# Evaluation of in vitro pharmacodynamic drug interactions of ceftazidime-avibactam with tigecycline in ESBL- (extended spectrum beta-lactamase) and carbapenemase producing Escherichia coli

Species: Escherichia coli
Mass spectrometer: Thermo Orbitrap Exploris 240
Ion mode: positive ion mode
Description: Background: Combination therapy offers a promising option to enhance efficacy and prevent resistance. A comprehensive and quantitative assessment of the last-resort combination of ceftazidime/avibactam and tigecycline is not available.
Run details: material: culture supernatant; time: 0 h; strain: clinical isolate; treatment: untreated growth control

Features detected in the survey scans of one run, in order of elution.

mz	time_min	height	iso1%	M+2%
383.2285	5.04	6.1e5	-	-
200.1643	5.05	7.0e6	10	-
255.1582	5.05	5.9e6	-	-
133.0993	5.05	3.3e6	-	-
158.1174	5.07	5.0e6	-	-
195.1126	5.07	2.5e6	-	-
160.1079	5.07	1.2e6	-	-
132.1087	5.07	1.1e6	-	-
281.0984	5.07	1.1e6	-	-
132.1051	5.08	5.2e6	-	-
254.1677	5.08	3.1e6	-	-
72.0806	5.08	2.9e6	-	-
254.1696	5.08	2.7e6	-	-
624.3816	5.08	2.3e6	28	-
254.1493	5.08	1.5e6	-	-
582.2946	5.08	1.1e6	-	-
725.3386	5.08	8.6e5	-	-
331.1555	5.08	7.8e5	-	-
254.2179	5.08	6.4e5	-	-
673.3908	5.08	6.1e5	-	-
148.0966	5.08	6.0e5	-	-
132.0815	5.10	1.6e6	-	-
299.2326	5.11	1.4e6	-	-
90.0548	5.13	6.1e6	-	-
371.2397	5.13	3.0e6	17	-
302.2070	5.13	1.9e6	-	-
390.1690	5.13	1.8e6	26	-
254.1726	5.13	1.1e6	-	-
622.3435	5.13	6.1e5	-	-
118.0861	5.14	3.5e6	-	-
372.2318	5.14	2.3e6	-	-
74.0599	5.14	1.7e6	-	-
428.2500	5.14	1.6e6	22	-
321.1554	5.14	1.0e6	-	-
458.2282	5.14	9.1e5	41	-
88.1119	5.14	6.5e5	-	-
236.1643	5.14	6.1e5	-	-
440.2499	5.16	1.4e6	30	-
397.2555	5.16	1.3e6	23	-
322.1757	5.16	8.0e5	-	-
84.0806	5.18	9.1e5	-	-
276.1598	5.18	8.0e5	-	-
181.0970	5.19	1.1e6	-	-
277.0848	5.21	9.3e5	-	-
117.1021	5.21	7.0e5	-	-
240.1454	5.22	2.9e6	10	-
132.0654	5.22	2.2e6	-	-
259.1439	5.22	2.1e6	-	-
265.1116	5.22	2.0e6	-	-
646.3912	5.22	1.4e6	54	-
277.1677	5.22	1.2e6	-	-
649.3908	5.22	1.1e6	-	-
579.2986	5.22	8.6e5	31	-
595.3263	5.24	7.1e6	33	4
686.4224	5.24	2.9e6	41	9
120.0653	5.24	2.1e6	-	-
635.3754	5.24	1.7e6	43	-
625.3370	5.24	1.1e6	31	-
639.3195	5.24	9.4e5	33	-
358.1194	5.25	4.2e6	9	9
593.3650	5.25	4.0e6	35	7
217.1368	5.25	2.6e6	12	-
449.2156	5.25	2.4e6	-	-
245.1317	5.25	2.2e6	14	-
342.1455	5.25	2.2e6	14	-
276.1801	5.25	1.1e6	-	-
276.1784	5.25	9.6e5	-	-
664.4017	5.25	7.4e5	-	-
679.3681	5.25	6.2e5	-	-
69.0697	5.27	2.5e6	-	-
525.3025	5.27	2.2e6	26	-
548.3105	5.27	1.8e6	26	-
547.3266	5.27	1.8e6	-	-
433.2417	5.27	8.3e5	-	-
398.1684	5.27	8.0e5	-	-
545.3110	5.27	6.6e5	-	-
650.3939	5.27	5.8e5	-	-
144.1017	5.28	2.0e6	-	-
534.2951	5.28	1.7e6	26	-
84.0806	5.28	1.4e6	-	-
256.0966	5.28	1.2e6	-	-
708.4277	5.28	8.7e5	-	-
588.3595	5.28	8.2e5	42	-
481.2652	5.30	4.4e6	22	-
637.3579	5.30	1.2e6	38	-
257.1857	5.30	8.7e5	-	-
215.1447	5.30	6.4e5	-	-
587.3757	5.30	5.9e5	-	-
382.2446	5.31	3.4e6	26	-
366.2021	5.31	1.1e6	-	-
412.1840	5.31	9.6e5	-	-
497.2713	5.31	6.5e5	-	-
213.1233	5.33	3.2e6	12	21
625.3910	5.33	9.1e5	-	-
215.1456	5.33	6.7e5	-	-
218.1515	5.35	1.0e6	-	-
424.2075	5.36	1.8e6	23	-
293.1129	5.36	1.2e6	-	-
171.1490	5.36	1.1e6	-	-
217.1474	5.36	1.1e6	-	-
356.2177	5.36	7.7e5	36	-
610.3071	5.38	8.5e5	-	-
115.0864	5.39	2.5e6	-	-
230.1773	5.39	7.0e5	-	-
638.4226	5.41	3.1e6	28	-
178.0861	5.41	3.0e6	19	-
691.4222	5.41	1.4e6	32	-
601.3911	5.41	1.3e6	27	-
228.1648	5.41	1.2e6	-	-
132.1225	5.41	1.1e6	-	-
133.1079	5.41	7.8e5	-	-
285.2171	5.41	6.1e5	-	-
479.2972	5.42	6.3e6	-	-
546.3491	5.42	4.0e6	35	-
577.3370	5.42	1.4e6	32	-
300.1915	5.42	1.3e6	-	-
257.1606	5.42	9.9e5	-	-
169.1334	5.42	5.9e5	-	-
92.1101	5.44	4.9e6	-	-
211.1440	5.44	4.7e6	16	-
629.3858	5.44	2.7e6	25	-
229.1675	5.44	1.3e6	-	-
86.0987	5.44	1.2e6	-	-
642.4174	5.44	8.0e5	-	-
350.1474	5.44	7.4e5	-	-
618.3236	5.44	7.4e5	41	-
87.0933	5.44	7.2e5	-	-
603.3699	5.44	5.8e5	42	-
69.0697	5.45	6.9e6	5	-
173.1283	5.45	3.6e6	8	-
209.1032	5.45	3.3e6	10	-
673.3521	5.45	3.0e6	40	14
182.0922	5.45	1.8e6	-	-
366.2132	5.45	7.2e5	-	-
754.4307	5.45	6.3e5	-	-
657.3783	5.47	5.9e6	36	7
453.2105	5.48	2.5e6	24	9
566.3213	5.48	1.9e6	30	-
480.3008	5.48	1.7e6	26	-
133.0988	5.48	1.6e6	-	-
437.2367	5.48	1.5e6	21	-
677.4067	5.48	1.3e6	30	-
421.1601	5.48	1.3e6	-	-
667.3682	5.48	1.0e6	44	-
457.2633	5.48	1.0e6	-	-
319.1991	5.48	9.1e5	-	-
537.3390	5.48	6.6e5	-	-
164.0705	5.50	4.0e6	13	-
429.2704	5.50	2.8e6	23	-
116.0817	5.50	2.6e6	-	-
612.3590	5.50	1.6e6	33	-
384.1585	5.50	1.6e6	25	-
86.0982	5.50	1.4e6	-	-
596.3758	5.50	6.0e5	-	-
233.1606	5.52	4.9e6	9	-
634.3437	5.52	1.4e6	34	-
361.2160	5.52	1.3e6	-	-
156.0420	5.52	1.3e6	-	-
226.1466	5.52	9.8e5	-	-
226.1479	5.53	9.9e5	-	-
221.0919	5.53	9.4e5	-	-
574.3439	5.53	6.9e5	-	-
72.0807	5.55	3.0e6	-	-
585.3600	5.55	7.6e5	38	-
209.1283	5.56	5.6e6	11	-
394.1970	5.56	2.1e6	20	-
227.1519	5.56	1.4e6	-	-
343.2337	5.56	1.1e6	21	-
640.4019	5.56	1.0e6	31	-
511.2506	5.58	1.3e6	25	-
490.1850	5.58	1.2e6	16	-
159.0763	5.58	1.1e6	-	-
212.1392	5.59	1.6e6	12	-
575.3215	5.59	1.5e6	-	-
669.3596	5.59	9.4e5	36	-
322.1759	5.59	7.7e5	20	-
588.3023	5.61	9.6e5	39	-
444.2126	5.62	5.7e6	23	3
150.0582	5.62	4.1e6	-	-
596.3394	5.62	2.1e6	-	-
373.1603	5.62	1.9e6	23	-
589.3222	5.64	1.4e6	27	-
182.0810	5.64	9.7e5	-	-
521.2599	5.64	7.6e5	34	-
133.1051	5.65	5.9e6	-	-
72.0806	5.65	3.1e6	8	-
644.3313	5.65	8.5e5	32	-
408.2126	5.67	9.8e5	31	-
597.3432	5.67	6.1e5	-	-
344.1925	5.69	9.8e5	-	-
118.1036	5.69	6.4e5	-	-
378.2020	5.70	3.1e6	-	-
358.1605	5.70	1.3e6	24	-
297.1555	5.70	6.8e5	-	-
488.3185	5.72	1.7e6	25	-
452.2499	5.73	3.9e6	25	-
72.0806	5.73	2.3e6	-	-
255.1583	5.73	9.9e5	-	-
119.0831	5.73	8.4e5	-	-
227.1024	5.75	4.9e6	11	-
216.1358	5.75	1.9e6	-	-
379.2055	5.75	6.7e5	-	-
257.1465	5.75	6.6e5	-	-
236.1683	5.76	1.5e6	-	-
454.2655	5.76	9.5e5	-	-
377.1849	5.78	8.1e5	-	-
215.1800	5.79	1.0e6	-	-
70.0637	5.81	4.3e6	12	-
314.2183	5.81	4.1e6	17	-
431.2972	5.81	2.9e6	26	-
329.1492	5.81	1.8e6	20	-
577.2970	5.81	1.6e6	31	-
546.3490	5.83	4.2e6	28	5
319.2053	5.83	2.4e6	-	-
592.3329	5.83	1.1e6	25	-
237.1233	5.84	6.3e6	13	-
150.0581	5.84	6.3e6	-	-
169.1333	5.84	1.7e6	-	-
216.1358	5.86	7.5e6	12	-
441.2339	5.86	2.4e6	27	-
356.1579	5.86	1.8e6	-	-
329.1340	5.86	1.5e6	-	-
340.1839	5.86	1.0e6	-	-
253.0946	5.86	8.5e5	-	-
320.1634	5.86	7.4e5	-	-
543.2654	5.86	6.2e5	-	-
429.2703	5.87	1.8e6	26	-
146.1174	5.89	6.9e6	-	-
374.2282	5.89	4.7e6	20	-
141.0657	5.89	2.9e6	-	-
215.1816	5.89	2.7e6	-	-
588.3594	5.89	2.0e6	42	-
215.1333	5.90	5.0e6	-	-
500.3072	5.90	2.8e6	21	-
502.3230	5.90	1.6e6	31	-
447.2234	5.90	1.4e6	17	-
348.2026	5.90	1.1e6	-	-
136.0753	5.90	1.1e6	-	-
273.1555	5.90	8.5e5	-	-
403.2546	5.90	7.0e5	-	-
603.3703	5.90	6.4e5	-	-
288.1914	5.92	1.6e6	-	-
574.3436	5.92	1.5e6	27	-
215.0945	5.92	1.4e6	-	-
182.0810	5.92	1.2e6	-	-
500.2232	5.92	1.1e6	28	-
146.1174	5.93	7.1e6	8	-
104.0527	5.93	4.2e6	-	-
90.0548	5.93	3.8e6	-	-
72.0806	5.93	2.6e6	-	-
302.1496	5.93	1.7e6	20	-
566.3176	5.93	1.5e6	49	-
352.1862	5.93	1.1e6	24	-
512.2708	5.93	5.9e5	-	-
488.3073	5.95	3.2e6	24	-
495.2808	5.95	3.1e6	22	-
472.2845	5.95	1.2e6	-	-
611.3752	5.95	1.2e6	32	-
144.1017	5.95	1.2e6	-	-
617.3857	5.95	8.3e5	-	-
559.3443	5.95	7.9e5	-	-
74.0598	5.95	7.7e5	-	-
370.1734	5.95	7.6e5	-	-
497.2598	5.95	7.6e5	-	-
561.2911	5.95	6.2e5	-	-
274.1759	5.97	2.8e6	10	-
397.2442	5.97	2.4e6	-	-
630.3157	5.97	1.5e6	31	-
344.1449	5.97	7.4e5	-	-
565.3089	5.98	4.4e6	-	-
357.2128	5.98	4.3e6	17	-
76.0755	5.98	1.9e6	-	-
61.0105	5.98	1.0e6	-	-
157.0969	5.98	1.0e6	-	-
217.0970	5.98	7.5e5	-	-
131.1177	6.00	2.0e6	-	-
681.3836	6.00	8.0e5	44	-
603.3158	6.01	8.2e5	38	-
201.1232	6.03	6.9e6	10	-
471.2808	6.03	5.3e6	-	-
578.3209	6.03	2.9e6	23	-
358.1605	6.03	1.7e6	18	-
543.3130	6.03	1.7e6	38	-
248.1074	6.03	1.4e6	-	-
643.3468	6.03	1.0e6	34	-
355.1609	6.03	9.7e5	-	-
61.7781	6.03	6.4e5	-	-
699.3402	6.04	6.0e6	38	8
173.1283	6.04	5.3e6	11	-
511.2869	6.04	3.3e6	25	12
721.3221	6.04	2.7e6	35	11
471.2921	6.04	2.3e6	27	-
138.0547	6.04	1.5e6	-	-
248.1104	6.04	1.3e6	-	-
376.1532	6.04	1.2e6	-	-
628.3002	6.04	7.6e5	-	-
606.3157	6.04	6.5e5	36	-
150.0825	6.04	6.0e5	-	-
552.2513	6.06	6.8e6	26	7
372.1560	6.06	6.7e6	15	4
655.3144	6.06	3.0e6	22	-
61.0105	6.06	2.0e6	-	-
737.2961	6.06	9.8e5	46	-
150.0324	6.06	6.9e5	-	-
153.0572	6.06	6.0e5	-	-
520.2794	6.07	4.3e6	28	-
532.2795	6.07	2.1e6	29	-
677.2962	6.07	2.1e6	29	-
575.3214	6.07	1.3e6	35	-
74.0599	6.07	9.5e5	-	-
344.1038	6.09	4.1e6	12	-
328.1298	6.09	2.1e6	-	-
138.0484	6.09	1.7e6	-	-
129.1021	6.09	9.9e5	-	-
531.2952	6.09	9.0e5	-	-
445.2653	6.09	7.8e5	-	-
611.2883	6.09	7.5e5	-	-
424.2191	6.09	6.7e5	-	-
352.0206	6.09	5.8e5	-	-
635.3423	6.11	7.1e6	37	6
591.3163	6.11	5.4e6	26	-
330.2021	6.11	4.0e6	21	-
378.2021	6.11	3.6e6	23	-
151.0575	6.11	2.2e6	-	-
265.1545	6.11	1.6e6	13	-
657.3247	6.11	1.3e6	30	-
667.3770	6.11	1.3e6	32	-
400.1864	6.11	1.2e6	33	-
87.0262	6.11	9.5e5	-	-
316.1975	6.11	8.6e5	-	-
613.2981	6.11	8.3e5	35	-
226.0822	6.11	7.4e5	-	-
228.4181	6.11	6.7e5	-	-
102.0548	6.12	4.0e6	6	-
593.3259	6.12	2.4e6	26	-
286.1639	6.12	1.6e6	-	-
183.1491	6.12	1.6e6	14	-
505.2764	6.12	1.2e6	-	-
197.1283	6.12	1.0e6	-	-
286.1895	6.12	9.8e5	-	-
527.1929	6.12	8.5e5	-	-
519.2554	6.12	8.1e5	-	-
615.3701	6.12	7.4e5	-	-
286.1586	6.12	7.0e5	-	-
109.0631	6.12	6.9e5	-	-
663.3701	6.12	6.5e5	56	-
61.0105	6.14	2.5e6	-	-
287.1732	6.14	2.4e6	-	-
150.0629	6.14	2.3e6	-	-
138.0484	6.14	1.7e6	-	-
251.1137	6.14	1.3e6	-	-
150.0838	6.14	8.4e5	-	-
150.0641	6.14	6.8e5	-	-
155.0686	6.14	5.8e5	-	-
211.1440	6.15	2.8e6	14	-
245.1493	6.15	1.2e6	-	-
348.2027	6.17	6.6e6	20	-
308.1577	6.17	5.2e6	16	-
491.2499	6.17	2.9e6	24	-
470.2967	6.17	2.6e6	26	-
645.3806	6.17	2.2e6	26	-
500.3075	6.17	1.7e6	-	-
352.1864	6.17	1.5e6	18	-
556.3334	6.17	1.3e6	22	-
511.3233	6.17	1.2e6	32	-
511.2191	6.17	7.9e5	-	-
400.2187	6.18	2.7e6	23	-
457.2653	6.18	2.2e6	23	-
527.2816	6.18	1.9e6	-	-
185.1283	6.18	1.3e6	-	-
313.1212	6.18	9.3e5	-	-
481.2053	6.18	7.3e5	26	-
302.2070	6.18	7.2e5	-	-
465.2314	6.20	1.1e6	22	-
204.1361	6.20	7.8e5	-	-
443.2496	6.21	4.7e6	21	-
574.3436	6.21	3.4e6	-	-
419.1444	6.21	3.0e6	24	-
588.3592	6.21	1.3e6	28	-
308.1236	6.21	6.8e5	-	-
90.0548	6.23	2.9e6	-	-
157.1333	6.23	2.7e6	10	-
74.0599	6.23	9.7e5	-	-
369.2493	6.23	9.0e5	-	-
457.2764	6.23	6.3e5	-	-
733.4329	6.24	1.0e6	35	-
599.3751	6.24	8.1e5	40	-
555.2440	6.26	1.2e6	-	-
102.0547	6.26	8.9e5	-	-
396.2103	6.26	6.9e5	-	-
209.1282	6.27	2.4e6	11	-
508.2872	6.27	7.8e5	-	-
674.3858	6.27	7.7e5	-	-
473.2819	6.27	7.0e5	-	-
683.3709	6.29	8.2e5	37	-
227.1520	6.29	7.0e5	-	-
436.2161	6.29	6.5e5	-	-
414.2343	6.31	4.1e6	20	-
60.0555	6.31	2.6e6	-	-
456.2083	6.31	8.6e5	23	-
